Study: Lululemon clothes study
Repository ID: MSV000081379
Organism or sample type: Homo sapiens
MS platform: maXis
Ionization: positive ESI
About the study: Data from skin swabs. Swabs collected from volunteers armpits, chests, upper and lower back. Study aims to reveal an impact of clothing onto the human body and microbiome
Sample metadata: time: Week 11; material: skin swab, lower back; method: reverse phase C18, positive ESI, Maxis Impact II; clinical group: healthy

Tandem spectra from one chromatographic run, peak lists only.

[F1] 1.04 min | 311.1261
(95.0886 36); (121.0370 55); (126.0570 40); (139.0501 74); (161.1005 36); (169.0859 39); (264.1689 68); (266.1486 43); (295.2075 38); (311.1242 100).

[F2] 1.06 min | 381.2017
(159.0947 21); (166.0896 29); (180.0728 18); (188.0703 100); (189.0745 14); (205.0973 81); (206.1017 24); (216.1554 16); (217.1315 15); (267.1618 14).

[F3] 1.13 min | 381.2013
(146.0625 16); (156.0921 16); (159.0896 16); (165.0677 15); (188.0713 70); (189.0747 21); (205.0961 100); (206.1001 30); (231.1335 19); (241.0131 15).

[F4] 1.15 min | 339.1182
(109.0653 17); (127.0785 14); (137.0527 13); (139.0493 42); (151.0503 16); (163.0881 14); (188.0716 41); (205.0993 27); (337.1127 18); (339.1181 100).

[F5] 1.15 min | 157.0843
(79.0537 17); (97.0599 10); (97.0913 16); (139.0791 18); (141.0466 21); (141.0914 15); (157.0858 100).

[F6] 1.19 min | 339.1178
(139.0495 26); (146.0584 13); (188.0709 29); (206.0949 12); (248.0980 15); (259.1309 13); (276.1319 16); (306.0735 16); (337.1048 20); (339.1188 100).

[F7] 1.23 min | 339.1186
(122.0204 12); (139.0512 23); (174.0917 11); (183.0659 13); (188.0723 15); (199.1014 11); (205.0987 18); (233.1482 13); (295.1297 13); (339.1213 100).

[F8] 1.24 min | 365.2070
(154.1242 12); (172.0586 11); (183.0999 17); (188.0692 82); (189.0728 49); (195.0758 13); (205.0980 100); (206.1019 38); (211.0560 11); (231.1637 16).

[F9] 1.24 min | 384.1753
(110.0728 43); (156.0930 28); (191.1548 34); (206.0891 29); (223.0955 29); (223.1203 29); (225.1076 27); (226.0630 37); (294.1867 26); (384.1759 100).

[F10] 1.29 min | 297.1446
(114.0908 21); (136.0752 18); (139.0511 19); (157.0850 25); (171.0829 22); (179.1252 20); (183.0978 99); (191.0804 24); (279.1305 18); (297.1431 100).

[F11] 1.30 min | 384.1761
(188.0741 17); (198.9306 14); (225.1130 16); (235.1074 19); (252.0722 15); (296.1934 16); (310.1562 24); (320.1646 15); (338.1743 43); (384.1759 100).

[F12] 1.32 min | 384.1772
(110.0709 27); (166.0799 12); (180.1075 14); (181.0602 12); (183.0979 12); (272.1225 13); (294.1843 16); (338.1681 19); (341.1034 16); (384.1793 100).
